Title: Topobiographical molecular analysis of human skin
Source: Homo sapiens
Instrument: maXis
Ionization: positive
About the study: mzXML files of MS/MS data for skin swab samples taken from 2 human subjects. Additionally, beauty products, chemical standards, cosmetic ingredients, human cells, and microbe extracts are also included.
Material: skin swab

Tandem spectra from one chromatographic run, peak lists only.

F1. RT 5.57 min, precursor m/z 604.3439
97.0935:8 143.1070:12 181.0782:11 212.0269:8 227.1245:20 228.1281:8 237.1277:8 245.1390:11 261.1079:25 267.1497:8 365.1335:100 366.1361:16 399.2363:8 415.2284:30 500.1330:8 551.3203:8 569.3291:29 570.3295:10

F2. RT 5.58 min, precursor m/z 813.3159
131.0817:49 167.0821:47 181.1033:63 209.1308:59 251.1743:100 252.1740:41 311.2000:40 453.2112:48 453.2424:39 513.2448:40 514.2608:52 574.2952:48 633.2955:51 732.3485:92 733.3481:40 761.5148:37 779.4241:37 811.4780:37

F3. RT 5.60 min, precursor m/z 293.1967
99.0804:28 107.0472:29 116.0624:26 125.0991:30 126.0973:27 133.1040:26 135.1163:33 151.1101:100 152.1109:46 163.0709:36 165.1237:28 177.1235:29 209.1235:40 223.1255:34 228.1012:29 237.1462:32 275.1971:58 291.1954:61

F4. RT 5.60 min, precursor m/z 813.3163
91.0548:51 115.0515:33 128.0606:49 131.0854:36 143.0844:51 145.1046:44 171.1165:40 181.0985:49 209.1271:39 251.1793:100 371.2150:48 732.3605:60 743.4270:44 793.4745:47 810.3677:35 811.2665:44 811.3323:37 811.3954:35

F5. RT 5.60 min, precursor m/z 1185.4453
105.0668:34 129.0667:39 245.1281:37 247.1444:55 461.2741:33 503.2816:40 563.2899:37 885.3823:88 886.3922:43 945.3979:62 946.4095:53 1005.4284:100 1006.4256:59 1065.4493:73 1066.4622:34 1125.4650:41 1126.4752:33 1181.5525:54

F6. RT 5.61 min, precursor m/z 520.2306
105.0320:24 105.1123:10 121.0987:10 149.0190:17 162.9592:10 163.0726:100 164.0767:20 197.0170:10 207.0618:16 221.1137:18 257.1392:14 265.1033:20 323.1519:18 369.1305:12 432.1676:11 446.1664:10 480.4829:10 498.4887:20

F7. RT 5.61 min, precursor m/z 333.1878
105.0317:34 106.0351:5 115.0515:3 136.1211:4 149.0578:100 150.0613:15 155.0973:3 193.1378:4 209.0241:3 219.9863:3 253.1316:4 262.1464:3 280.0966:4 314.2071:4 314.6654:3 315.1241:4 331.1880:3 331.2459:4

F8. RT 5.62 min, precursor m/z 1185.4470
207.1055:43 231.1171:68 383.2339:62 384.2324:43 443.2686:47 503.2797:60 705.3205:56 765.3372:78 825.3660:100 885.3816:48 945.4084:62 946.4230:70 1005.4388:74 1006.4530:56 1065.4531:70 1125.4684:77 1180.5184:51 1181.5319:65

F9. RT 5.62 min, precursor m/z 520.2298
105.0316:27 109.1018:13 117.0897:47 131.0841:13 157.0869:11 163.0737:100 207.0622:17 221.1152:34 239.1295:13 245.1080:11 252.2025:11 312.1629:12 346.6623:11 353.2042:12 369.1309:21 375.1889:11 465.2857:11 517.3054:24

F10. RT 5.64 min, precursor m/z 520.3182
98.9827:21 104.1066:29 105.0317:31 117.0899:47 118.0931:14 124.9997:24 163.0733:100 164.0780:17 184.0701:61 265.1072:25 277.2258:15 323.1428:17 369.1243:22 489.3079:14 501.2889:15 502.3298:35 503.3274:17 517.3144:15

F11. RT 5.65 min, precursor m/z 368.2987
105.0409:7 106.0843:8 138.1373:7 171.1377:7 177.1189:6 179.1402:5 197.0142:7 249.1114:7 273.1329:5 281.1490:6 307.2606:31 308.2664:9 351.2501:8 355.0626:5 365.1333:16 366.1352:100 366.1962:5 366.2273:5

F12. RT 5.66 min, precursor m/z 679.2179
112.0862:3 150.0630:3 227.1562:3 237.0903:3 320.6752:3 337.1018:61 338.1050:11 365.1316:100 366.1355:32 367.1382:7 433.0979:3 439.2265:3 511.1261:3 527.2758:3 552.5250:3 553.2403:3 645.3655:3 677.3685:5

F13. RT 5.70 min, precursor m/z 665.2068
145.0664:4 146.0955:6 179.1332:5 251.1428:5 261.1046:6 337.1011:73 338.1071:33 339.1111:5 351.1185:100 351.8903:5 352.1211:17 353.1161:4 365.1336:6 366.1367:6 490.2410:6 522.7798:5 638.0580:5 663.3342:7

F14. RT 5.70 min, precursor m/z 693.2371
163.0735:5 165.0752:5 251.1333:5 255.2046:5 261.1560:8 262.1594:5 310.1710:5 348.1261:5 351.1203:73 352.1219:19 353.1295:11 365.1337:100 366.1383:32 367.1410:13 381.2246:8 559.7692:5 690.3859:9 691.4048:6

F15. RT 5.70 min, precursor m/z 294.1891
112.0320:71 131.0909:100 135.1117:75 152.1110:75 161.1320:82 169.1565:75 173.0888:75 175.0272:79 195.0963:75 199.1493:82 229.1956:96 241.0938:79 247.1948:75 265.1034:96 272.2138:75 275.1608:71 277.0737:75 279.2655:82

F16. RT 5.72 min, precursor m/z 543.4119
157.1245:2 177.0861:3 201.1118:3 272.1484:2 272.2188:100 273.2239:23 337.1011:3 401.2117:2 489.4888:2 498.4859:3 506.0021:2 541.3112:4

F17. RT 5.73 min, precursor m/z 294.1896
100.0684:61 105.0655:59 117.0670:61 121.0979:61 125.0636:61 127.1063:59 153.0221:56 155.0405:59 165.1213:56 167.1483:56 169.0997:56 187.1126:59 221.1676:59 231.1684:54 241.1927:73 275.2010:100 277.2157:54 292.3055:63

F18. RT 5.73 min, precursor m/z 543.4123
121.1001:5 125.0614:5 177.0839:6 254.2148:5 255.1666:5 263.0584:6 269.1579:5 272.2198:100 273.2234:19 326.0382:5 337.0997:7 406.1890:6 470.1492:5 498.5020:9 500.9832:5 503.7684:6 507.4961:9 510.5066:10

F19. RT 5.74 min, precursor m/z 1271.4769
193.1032:48 223.1471:46 529.2972:55 649.3340:55 852.3725:47 912.3901:55 971.4255:100 1031.4398:88 1032.4381:54 1091.4631:65 1092.4635:78 1151.4824:99 1152.4937:89 1153.4784:75 1153.5275:48 1211.5145:86 1266.5688:65 1267.5729:77

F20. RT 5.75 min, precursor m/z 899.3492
131.0819:96 148.1210:58 149.0953:87 151.0609:58 171.1144:100 181.1264:67 184.1329:56 197.1321:56 221.1325:58 223.1407:58 227.1275:58 227.1534:56 480.2426:76 599.2808:67 659.2997:67 720.3055:73 850.3240:80 896.4442:60

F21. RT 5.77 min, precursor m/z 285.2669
105.0313:36 106.0315:6 107.0844:5 115.0749:6 133.0948:6 139.1124:6 141.1586:6 155.1072:7 163.0733:100 164.0767:16 200.1443:6 237.1859:6 245.1857:6 247.2353:6 251.1955:8 265.2163:6 269.2046:12 283.0341:6

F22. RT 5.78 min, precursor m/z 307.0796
105.0310:15 107.0810:3 125.0967:6 135.0795:5 153.0902:13 163.0730:89 164.0764:12 165.0884:12 171.0989:9 175.1133:5 177.1286:6 179.1042:7 201.1105:4 245.1893:15 263.1981:16 273.1816:8 291.1930:100 292.1944:13

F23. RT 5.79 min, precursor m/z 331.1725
97.9633:4 97.9928:4 105.0314:21 117.0002:5 125.0591:4 138.0018:5 147.9782:4 149.0579:100 149.1330:5 150.0608:7 163.0749:8 173.0966:4 235.1572:4 291.1540:4 295.2316:4 297.2307:4 313.0874:4 329.1649:5

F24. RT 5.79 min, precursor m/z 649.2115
142.9762:2 149.0565:3 163.0692:4 167.1095:2 205.0363:2 205.1331:3 215.0543:3 269.1259:2 331.1833:3 337.1025:43 338.1056:5 365.1322:100 366.1361:26 368.1364:3 387.0722:4 415.1570:3 462.3056:2 482.7290:2

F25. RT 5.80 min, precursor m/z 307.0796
98.9834:5 105.0315:19 105.0695:4 111.0773:5 123.0441:4 163.0731:100 164.0788:14 165.0863:8 166.0876:4 201.1078:10 207.8043:4 236.0881:4 245.1859:6 266.1500:4 273.1828:6 283.0224:7 291.1931:11 295.1497:5

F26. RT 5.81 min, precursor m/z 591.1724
105.0315:11 109.1015:4 124.0783:5 163.0763:9 185.1379:4 293.2032:4 301.1616:5 307.0906:100 308.0955:32 309.0996:10 325.1143:4 346.1867:4 363.1451:4 365.2090:4 366.2774:4 381.2944:5 588.4020:4 589.3672:8

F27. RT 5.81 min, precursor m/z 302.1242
105.0003:4 105.0323:32 105.0659:6 137.1378:4 156.1341:4 163.0732:100 164.0752:17 171.1352:6 172.0806:6 178.9975:5 200.0622:4 213.1228:5 219.2115:5 227.0905:6 243.0642:5 269.1685:5 283.2198:5 287.2424:7

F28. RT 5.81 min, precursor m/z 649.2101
107.0782:4 111.0752:4 149.0579:13 207.1342:5 211.1479:5 251.1617:5 307.1496:4 337.1027:100 338.1073:22 365.1336:46 366.1350:17 407.0587:4 457.1946:5 478.7406:4 483.1967:4 508.2269:5 647.3429:5 647.3959:7

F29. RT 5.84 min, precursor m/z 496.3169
104.1040:57 105.1082:27 109.0997:24 124.9967:63 133.0650:25 134.1037:23 149.1002:24 184.0693:100 185.0716:22 257.2254:24 259.1069:25 261.1092:23 302.9688:25 362.7094:25 472.1858:22 477.2540:25 478.3307:42 479.3308:26

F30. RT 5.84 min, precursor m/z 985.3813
119.0804:64 143.0856:68 171.1187:90 189.1234:56 197.1262:63 363.2266:64 364.2313:64 423.2517:80 505.2576:61 506.2522:61 626.2983:68 671.4494:100 685.3232:73 697.3757:59 745.3324:81 805.3538:58 904.3965:56 981.4919:86

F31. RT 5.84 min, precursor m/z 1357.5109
131.0818:35 205.0933:37 209.1350:36 211.1537:33 311.1802:37 329.1831:37 735.3627:45 997.4588:41 1057.4514:46 1117.5063:60 1118.4894:61 1177.5012:97 1178.5026:53 1237.5085:93 1238.5248:82 1297.5638:100 1298.5441:62 1299.5669:71

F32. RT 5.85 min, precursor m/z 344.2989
105.0313:51 106.0357:11 117.0669:4 137.1274:5 149.0613:5 163.0731:100 164.0779:10 165.0803:8 185.1135:4 196.1390:4 239.1590:4 263.0743:4 266.0332:4 272.2367:4 283.2610:18 297.2994:4 304.9931:4 327.0845:5

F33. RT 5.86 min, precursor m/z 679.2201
110.0988:2 195.0740:3 219.1320:2 240.9949:2 267.0459:2 275.0453:2 335.1759:2 337.1019:69 338.1074:6 339.1071:3 365.1337:100 365.2486:2 366.1389:21 367.1369:7 398.6985:3 416.2435:3 439.1975:2 676.3629:4

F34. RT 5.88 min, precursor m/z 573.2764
95.0494:10 133.0903:13 227.1234:11 239.2327:10 261.1113:20 313.2703:100 314.2767:20 315.2756:11 317.0611:12 331.2279:9 335.0749:16 337.0998:32 337.1923:13 338.1098:13 365.1314:36 393.2364:18 537.3397:11 555.2829:25

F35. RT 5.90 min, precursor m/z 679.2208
133.1064:2 209.0414:3 335.1475:2 335.1869:5 336.1897:3 337.1031:100 337.1987:2 338.1059:17 338.2661:3 339.1066:3 365.1330:59 366.1370:20 510.2683:2 642.4498:2 677.3340:9

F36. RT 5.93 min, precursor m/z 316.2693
105.0326:37 106.0846:14 115.9639:5 121.0629:5 149.0571:100 150.0618:20 150.0899:4 151.0633:4 178.0917:5 183.1362:4 207.0227:5 223.0579:5 255.2284:8 281.0892:6 283.1697:5 290.2153:5 298.2739:5 314.1591:8

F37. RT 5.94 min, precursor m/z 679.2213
337.1033:100 338.1055:31 339.1053:5 365.1333:59 366.1354:17 663.4105:2

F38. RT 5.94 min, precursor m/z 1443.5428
217.1471:29 273.1759:29 309.2125:31 445.2223:29 481.3108:29 1143.5215:30 1203.5328:41 1207.5510:38 1264.5524:58 1265.5405:30 1323.5511:80 1324.5634:61 1325.5677:35 1383.5872:99 1384.5746:100 1385.5959:60 1439.6320:46 1440.6626:34

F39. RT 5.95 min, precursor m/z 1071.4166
117.0683:92 161.1321:69 209.1324:51 330.2209:59 389.2455:77 449.2693:62 450.2702:64 591.2942:48 592.2927:62 651.3210:62 696.2108:52 711.3253:100 771.3439:85 891.3912:87 951.4150:85 952.4307:56 1067.4990:52 1068.4972:51

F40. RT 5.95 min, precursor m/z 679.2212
105.0288:2 145.0989:2 149.0541:4 173.0967:3 199.1213:2 199.1465:2 205.0849:2 212.1372:2 321.1740:3 337.1028:100 338.1054:21 339.1077:5 365.1336:93 366.1365:20 367.1428:7 388.2205:2 411.2049:3 501.7310:2

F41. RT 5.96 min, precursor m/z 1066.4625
119.0869:64 131.0827:88 141.0666:67 145.0966:79 166.0781:67 169.0966:90 180.0898:100 193.0965:81 205.0980:76 217.1105:95 311.1959:69 517.2940:76 651.3328:86 711.3249:93 831.3593:76 831.4412:74 989.4566:86 991.4426:81

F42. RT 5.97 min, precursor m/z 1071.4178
105.0663:70 117.0677:64 157.0968:71 167.0814:73 171.1197:55 193.0985:56 235.1429:65 330.2263:58 531.2612:74 652.3126:73 699.4368:59 711.3335:59 771.3564:65 831.3795:80 891.3915:76 951.4324:100 1067.5193:58 1068.5095:68

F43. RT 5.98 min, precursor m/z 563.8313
105.0316:22 149.0580:34 193.0826:20 266.1111:15 312.9645:14 317.6670:14 325.0587:15 341.1026:47 365.1351:19 430.2593:14 433.7812:14 509.9929:23 551.1980:37 552.8719:29 553.8598:19 555.8498:18 561.3726:100 561.8765:60

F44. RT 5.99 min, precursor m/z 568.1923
105.0317:29 106.0363:4 149.0582:100 150.0612:16 177.1104:2 193.0841:71 194.0858:6 341.0998:68 342.1041:11 343.1045:4 385.1245:7 551.1924:2

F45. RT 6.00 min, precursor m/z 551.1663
105.0319:26 106.0352:4 149.0577:100 150.0606:13 193.0832:66 194.0877:4 341.0992:12 342.1018:3 349.2400:3 385.1276:4

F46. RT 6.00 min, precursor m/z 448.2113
91.0548:7 93.0692:7 105.0321:56 133.0835:6 148.9765:8 149.0592:31 150.0606:12 151.1073:7 163.0733:100 164.0781:22 168.1084:6 177.1120:7 191.0685:7 265.1520:7 295.0721:8 367.1449:7 405.1598:7 442.7975:7

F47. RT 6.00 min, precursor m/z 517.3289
101.0612:30 117.0928:32 177.0902:46 188.1011:38 189.0102:35 196.0862:29 277.2307:32 309.1740:29 452.7682:51 479.3892:32 500.3336:41 501.3125:34 508.8342:70 509.3411:100 510.0035:32 512.3293:38 515.3277:49 515.3814:43

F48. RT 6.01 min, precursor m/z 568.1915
105.0315:23 106.0347:3 149.0578:100 150.0617:11 171.0781:2 193.0836:50 194.0865:5 261.0608:2 261.1079:2 340.2404:2 341.0992:53 342.1015:20 343.1056:4 385.1255:2 386.1288:2 533.3257:2 541.3180:2 551.1964:5

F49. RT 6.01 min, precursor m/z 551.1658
105.0332:25 132.1128:4 133.9749:4 149.0579:100 149.0905:5 150.0617:15 163.0755:6 177.0902:4 193.0834:40 194.0878:9 301.1997:4 341.0974:11 342.0986:7 385.1477:4 452.3783:4 513.3676:5 526.9882:6 549.3829:4

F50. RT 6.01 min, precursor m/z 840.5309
135.0817:41 147.0776:45 181.1372:41 215.8366:45 231.2469:38 233.1869:100 277.2095:39 278.2134:39 319.9532:47 354.2926:41 457.4711:41 497.3275:50 594.7895:42 611.3391:55 805.4771:48 823.5460:69 824.5345:48 837.4232:42

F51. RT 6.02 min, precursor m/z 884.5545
137.0646:39 141.0841:37 233.1885:100 234.1914:37 263.0777:40 273.1024:37 283.1530:39 327.1591:37 363.8882:47 407.2715:39 486.3356:37 639.4301:39 698.1796:44 781.2800:39 796.0984:39 808.1708:40 867.5654:47 881.2737:42

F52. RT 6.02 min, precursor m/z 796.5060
119.0457:23 133.0831:100 162.1001:22 165.0880:30 177.1193:23 187.1534:26 217.0914:30 218.1590:23 221.1380:32 227.1235:30 233.1893:37 365.1347:39 441.2627:38 564.2093:24 622.7089:23 767.8564:33 779.5161:30 794.4803:27

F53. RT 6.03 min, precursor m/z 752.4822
104.1038:57 119.0891:63 122.0691:54 130.0732:54 153.1254:59 176.1311:52 229.0542:59 233.1879:70 251.0388:52 253.9929:54 255.1617:52 273.0970:59 364.7003:61 365.1284:100 434.0855:96 510.2236:54 538.2393:61 735.4871:80

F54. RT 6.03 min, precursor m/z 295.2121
107.0829:12 121.0989:16 135.1134:13 136.1166:12 151.1082:12 160.9852:16 162.1432:12 178.9962:16 179.1417:100 180.1436:23 195.1367:14 197.0131:13 215.0159:21 221.1469:12 231.2040:13 235.1655:14 277.2145:50 278.2150:33

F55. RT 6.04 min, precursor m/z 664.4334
105.0317:17 147.0752:12 155.0653:12 163.0729:34 223.1322:12 233.1890:12 255.1730:13 303.2255:14 362.1202:13 365.1324:100 366.1363:25 451.2077:13 493.2719:14 496.2817:13 612.3486:17 635.2441:20 647.4257:52 648.4409:24

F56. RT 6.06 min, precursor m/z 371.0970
105.0319:100 106.0354:8 163.0733:88 164.0770:11 176.0124:4 209.0202:6 212.9824:6 238.0136:5 253.0119:5 309.0957:10 310.0952:8 311.0534:7 357.0279:4 358.0432:5 359.0611:4 368.1418:5 369.1151:10 369.2589:5

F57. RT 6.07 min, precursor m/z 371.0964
105.0323:97 106.0351:13 163.0734:100 164.0761:12 164.9895:4 190.9987:5 191.0209:5 237.0058:4 253.0087:5 295.0451:6 309.0923:11 310.0963:7 311.0951:4 316.0023:4 357.0453:4 368.1418:4 369.1137:9 369.2640:5

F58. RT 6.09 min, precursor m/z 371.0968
105.0316:75 106.0359:7 154.9983:5 163.0729:100 164.0785:7 235.0074:7 237.0060:5 253.0105:5 294.0312:8 295.0153:6 295.0482:5 309.0922:15 310.0884:10 353.2654:5 368.1397:5 369.1111:9 369.1387:9 369.2221:5

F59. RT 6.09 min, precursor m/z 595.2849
105.0316:32 111.0429:19 123.0415:13 163.0738:7 177.0891:100 178.0930:16 201.1097:9 273.1681:47 274.1721:10 362.1279:6 377.1945:62 378.1946:13 401.2154:61 402.2161:15 473.2724:18 505.2379:5 577.2989:20 578.3051:13

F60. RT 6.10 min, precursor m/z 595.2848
105.0309:13 111.0414:5 123.0407:7 129.0531:6 163.0729:9 177.0888:100 178.0920:10 201.1093:9 273.1680:30 274.1671:9 323.1473:4 377.1934:41 378.1974:12 401.2142:35 402.2209:11 473.2718:10 577.3011:12 578.2968:5

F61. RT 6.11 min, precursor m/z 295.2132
107.0853:12 109.1002:12 125.0962:11 133.1008:11 135.1153:16 149.1286:10 151.1089:24 152.1128:14 161.1309:11 175.1456:10 193.1221:11 231.2153:18 241.1973:9 249.2197:18 259.2019:14 277.2136:100 278.2175:21 279.2253:14

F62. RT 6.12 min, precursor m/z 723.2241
381.1077:100 382.1103:32 383.1081:17 384.1172:4

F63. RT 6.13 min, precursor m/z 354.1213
105.0319:78 127.1489:22 145.0640:17 163.0727:100 164.0765:24 173.0209:17 221.0611:19 222.0584:19 265.0841:20 267.0475:31 268.0575:16 292.0438:18 293.1147:32 295.0994:21 304.0704:17 309.0622:17 331.2968:21

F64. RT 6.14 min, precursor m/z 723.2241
163.0734:2 381.1077:100 382.1101:25 383.1085:11 384.1115:2 720.4536:2

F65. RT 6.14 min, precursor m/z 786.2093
105.0313:44 106.0385:10 121.1045:7 163.0720:12 163.1067:8 197.0084:14 340.0704:7 365.1314:10 399.0980:9 443.0772:8 444.0941:73 445.0924:23 446.0978:9 462.1034:100 463.1093:18 485.1234:8 581.3433:10 619.7607:8

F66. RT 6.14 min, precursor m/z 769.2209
105.0318:21 160.9865:12 161.9939:12 197.0088:15 215.1245:8 238.0720:9 267.1436:8 327.0729:8 365.1373:22 366.1326:10 426.1342:9 427.1030:100 428.1090:20 429.1105:14 445.1149:36 446.1111:17 733.4384:12 767.4215:11

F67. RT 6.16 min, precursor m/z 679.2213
337.1024:40 338.1059:6 365.1336:100 366.1364:20 367.1414:4

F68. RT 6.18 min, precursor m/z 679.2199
337.1017:46 337.2015:2 338.1043:8 365.1338:100 366.1369:23 367.1423:4

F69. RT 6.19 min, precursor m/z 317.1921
105.0322:27 106.0370:6 125.0926:6 131.0865:6 149.0575:100 149.1051:8 150.0620:20 151.0619:6 163.0330:7 175.1457:8 177.0895:14 178.0971:8 197.1540:7 245.1362:6 245.2216:9 259.1295:8 263.2408:9 264.2367:7

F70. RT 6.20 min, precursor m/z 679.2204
319.1940:2 337.1020:42 337.2061:3 338.1058:15 338.2044:2 365.1328:100 366.1372:22 367.1404:5 677.4178:2

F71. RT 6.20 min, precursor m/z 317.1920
91.0528:8 97.0975:14 105.0314:51 125.0970:9 135.1210:10 139.1534:8 149.0578:100 150.0603:31 151.0617:10 153.1623:13 177.0901:29 183.0985:9 221.2259:14 225.1711:8 245.2216:11 246.2290:18 263.2386:15 296.1488:10

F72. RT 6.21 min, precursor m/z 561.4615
147.1138:72 149.0638:67 153.1328:67 207.2115:69 233.0888:81 244.1348:78 251.1271:81 288.1799:75 321.0921:72 326.2104:67 365.1386:100 402.6903:67 436.1987:72 546.3367:67 546.3832:67 558.3215:72 559.3268:89 559.3712:78

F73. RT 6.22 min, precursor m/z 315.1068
105.0330:39 105.0655:7 106.0358:13 123.0419:7 135.1141:6 149.0576:100 149.0954:6 150.0583:16 167.0917:7 177.0869:20 203.1789:6 246.2310:8 263.2333:9 279.2224:7 283.2634:6 283.7153:7 301.6760:7 313.1608:9

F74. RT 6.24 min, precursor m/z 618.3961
94.0639:16 110.0968:7 120.0772:11 126.0915:10 138.0896:19 171.1041:8 281.1926:7 305.1360:7 321.2376:11 337.1019:100 338.1048:37 438.3536:61 439.3577:27 456.3588:22 457.3704:11 600.4097:25 601.4127:15 615.8318:9
